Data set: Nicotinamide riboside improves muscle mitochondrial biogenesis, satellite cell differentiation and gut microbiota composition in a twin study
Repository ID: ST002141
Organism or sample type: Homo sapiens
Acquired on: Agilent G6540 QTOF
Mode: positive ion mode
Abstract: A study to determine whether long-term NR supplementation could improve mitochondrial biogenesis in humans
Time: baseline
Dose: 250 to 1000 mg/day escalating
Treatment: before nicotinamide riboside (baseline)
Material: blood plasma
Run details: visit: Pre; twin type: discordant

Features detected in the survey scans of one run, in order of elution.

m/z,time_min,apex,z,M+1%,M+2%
145.077,6.78,5.5e2,-,-,-
272.232,6.78,4.0e2,-,-,-
251.185,6.78,3.9e2,-,-,-
369.384,6.79,4.0e2,-,-,-
237.233,6.80,5.3e2,-,-,-
280.238,6.80,4.6e2,-,-,-
229.199,6.80,4.1e2,-,-,-
428.337,6.81,7.0e2,-,-,-
437.348,6.81,4.4e2,-,-,-
571.463,6.81,4.3e2,-,-,-
273.255,6.81,4.3e2,-,-,-
212.144,6.83,8.1e2,-,-,-
152.118,6.83,4.8e2,-,-,-
266.220,6.83,3.8e2,-,-,-
377.325,6.84,5.5e2,-,-,-
226.181,6.84,4.3e2,-,-,-
344.231,6.84,4.1e2,-,-,-
244.191,6.85,1.0e3,-,-,-
145.985,6.85,6.7e2,-,-,-
219.098,6.85,6.5e2,-,-,-
322.285,6.85,6.0e2,-,-,-
225.131,6.86,7.0e2,-,-,-
614.484,6.87,8.3e2,-,-,-
165.114,6.87,5.4e2,-,-,-
354.339,6.87,5.4e2,-,-,-
123.055,6.88,3.7e2,-,-,-
439.383,6.89,6.9e2,-,-,-
341.901,6.89,4.8e2,-,-,-
541.448,6.89,4.2e2,-,-,-
239.147,6.89,4.0e2,-,-,-
90.935,6.89,3.7e2,-,-,-
384.402,6.92,5.5e2,-,-,-
325.201,6.92,4.8e2,-,-,-
437.348,6.92,4.2e2,-,-,-
205.080,6.92,3.8e2,-,-,-
530.789,6.94,1.7e3,2,93,-
129.102,6.95,7.4e2,-,-,-
229.198,6.96,6.4e2,-,-,-
273.253,6.96,3.8e2,-,-,-
312.326,6.96,3.7e2,-,-,-
83.060,6.96,3.7e2,-,-,-
502.087,6.97,9.2e2,-,-,-
365.066,6.97,9.1e2,-,-,-
373.068,6.97,7.3e2,-,-,-
600.466,6.97,6.5e2,-,-,-
217.999,6.97,4.4e2,-,-,-
425.366,6.97,3.8e2,-,-,-
132.101,6.98,1.2e3,-,-,-
227.177,6.98,7.1e2,-,-,-
428.384,6.98,4.1e2,-,-,-
200.041,6.99,1.4e3,-,-,-
203.064,6.99,5.3e2,-,-,-
130.086,6.99,4.8e2,-,-,-
210.162,6.99,4.3e2,-,-,-
571.459,6.99,3.8e2,-,-,-
336.316,7.00,5.8e2,-,-,-
266.222,7.02,5.4e2,-,-,-
239.150,7.02,4.8e2,-,-,-
497.424,7.03,5.0e2,-,-,-
377.325,7.03,4.3e2,-,-,-
147.077,7.03,4.1e2,-,-,-
116.071,7.03,3.9e2,-,-,-
413.266,7.04,4.4e2,-,-,-
644.493,7.05,4.7e2,-,-,-
513.419,7.05,4.6e2,-,-,-
380.337,7.06,8.2e2,-,-,-
103.050,7.06,4.7e2,-,-,-
223.988,7.06,4.6e2,-,-,-
226.182,7.06,4.0e2,-,-,-
162.066,7.06,3.7e2,-,-,-
257.223,7.07,4.1e2,-,-,-
237.233,7.10,5.0e2,-,-,-
384.402,7.12,4.6e2,-,-,-
311.311,7.12,4.6e2,-,-,-
166.122,7.12,4.5e2,-,-,-
243.206,7.12,4.0e2,-,-,-
378.326,7.12,3.9e2,-,-,-
125.071,7.12,3.7e2,-,-,-
336.323,7.13,6.5e2,-,-,-
709.511,7.13,4.8e2,-,-,-
186.980,7.14,4.9e2,-,-,-
197.101,7.15,2.1e3,-,-,-
130.096,7.15,1.0e3,-,-,-
116.070,7.15,8.4e2,-,-,-
289.292,7.15,4.2e2,-,-,-
114.055,7.15,3.8e2,-,-,-
227.174,7.16,9.5e2,-,-,-
496.416,7.16,5.1e2,-,-,-
162.125,7.16,4.9e2,-,-,-
243.287,7.16,4.3e2,-,-,-
377.328,7.17,6.2e2,-,-,-
156.114,7.17,4.5e2,-,-,-
279.160,7.17,4.1e2,-,-,-
172.956,7.18,5.6e2,-,-,-
541.449,7.18,4.5e2,-,-,-
538.539,7.18,4.4e2,-,-,-
139.049,7.18,4.3e2,-,-,-
210.160,7.18,3.9e2,-,-,-
184.985,7.19,9.2e2,-,-,-
174.956,7.20,4.3e2,-,-,-
111.092,7.20,4.1e2,-,-,-
171.149,7.20,3.7e2,-,-,-
226.159,7.21,5.6e2,-,-,-
675.676,7.21,4.8e2,-,-,-
437.342,7.22,5.3e2,-,-,-
368.999,7.22,4.8e2,-,-,-
103.050,7.22,4.7e2,-,-,-
223.991,7.22,4.0e2,-,-,-
266.223,7.23,5.1e2,-,-,-
395.358,7.23,5.0e2,-,-,-
428.337,7.24,5.9e2,-,-,-
289.293,7.24,3.7e2,-,-,-
111.055,7.25,5.9e2,-,-,-
325.201,7.25,4.5e2,-,-,-
203.062,7.26,4.6e2,-,-,-
312.327,7.26,4.6e2,-,-,-
112.039,7.26,4.5e2,-,-,-
198.159,7.26,4.0e2,-,-,-
364.342,7.28,7.5e2,-,-,-
185.128,7.28,4.5e2,-,-,-
351.329,7.28,4.2e2,-,-,-
311.315,7.28,4.2e2,-,-,-
84.081,7.29,8.2e2,-,-,-
707.490,7.29,5.0e2,-,-,-
266.223,7.29,4.1e2,-,-,-
129.102,7.30,1.1e3,-,-,-
496.421,7.30,8.1e2,-,-,-
208.134,7.30,5.2e2,-,-,-
199.129,7.31,7.2e2,-,-,-
527.435,7.31,6.2e2,-,-,-
363.308,7.31,4.0e2,-,-,-
377.324,7.32,6.6e2,-,-,-
212.143,7.32,6.5e2,-,-,-
237.011,7.32,4.1e2,-,-,-
565.566,7.33,5.1e2,-,-,-
322.289,7.33,4.7e2,-,-,-
145.075,7.33,3.8e2,-,-,-
378.322,7.34,5.4e2,-,-,-
255.155,7.34,5.4e2,-,-,-
181.133,7.34,4.2e2,-,-,-
115.086,7.35,1.6e3,-,-,-
658.509,7.35,5.4e2,-,-,-
239.145,7.35,5.0e2,-,-,-
198.158,7.35,4.8e2,-,-,-
70.065,7.36,5.9e2,-,-,-
157.170,7.36,5.6e2,-,-,-
584.473,7.36,5.6e2,-,-,-
226.179,7.37,5.9e2,-,-,-
469.391,7.37,5.4e2,-,-,-
123.085,7.38,1.4e3,-,-,-
141.958,7.38,1.2e3,-,-,-
413.265,7.38,4.5e2,-,-,-
350.326,7.39,1.1e3,-,-,-
182.985,7.40,2.2e3,-,-,-
251.184,7.40,4.4e2,-,-,-
675.674,7.40,4.2e2,-,-,-
123.054,7.41,5.1e2,-,-,-
174.953,7.41,4.3e2,-,-,-
244.191,7.42,8.7e2,-,-,-
394.165,7.42,7.4e2,-,-,-
316.322,7.42,5.0e2,-,-,-
172.956,7.43,7.4e2,-,-,-
385.352,7.44,4.5e2,-,-,-
239.081,7.45,4.6e2,-,-,-
203.063,7.46,6.1e2,-,-,-
165.112,7.46,5.5e2,-,-,-
340.351,7.46,5.0e2,-,-,-
395.356,7.46,4.9e2,-,-,-
226.159,7.47,8.0e2,-,-,-
225.132,7.47,6.1e2,-,-,-
322.284,7.48,3.8e2,-,-,-
229.198,7.49,4.4e2,-,-,-
152.118,7.50,5.9e2,-,-,-
139.050,7.50,4.2e2,-,-,-
64.015,7.51,1.3e3,-,-,-
312.362,7.51,7.6e2,-,-,-
483.408,7.51,7.2e2,-,-,-
708.508,7.51,7.0e2,-,-,-
453.398,7.51,5.3e2,-,-,-
181.989,7.52,5.7e2,-,-,-
285.295,7.52,4.8e2,-,-,-
358.368,7.52,4.0e2,-,-,-
384.348,7.53,9.2e2,-,-,-
571.464,7.53,4.8e2,-,-,-
425.367,7.53,3.9e2,-,-,-
157.170,7.54,6.5e2,-,-,-
355.011,7.55,1.2e3,-,-,-
357.007,7.55,8.7e2,-,-,-
359.006,7.55,6.6e2,-,-,-
364.337,7.55,6.2e2,-,-,-
140.961,7.55,4.7e2,-,-,-
675.673,7.55,4.4e2,-,-,-
538.538,7.55,4.3e2,-,-,-
644.493,7.55,3.8e2,-,-,-
237.232,7.58,5.6e2,-,-,-
307.002,7.58,5.0e2,-,-,-
153.034,7.59,7.0e2,-,-,-
141.007,7.59,4.6e2,-,-,-
227.175,7.60,8.5e2,-,-,-
103.050,7.60,4.9e2,-,-,-
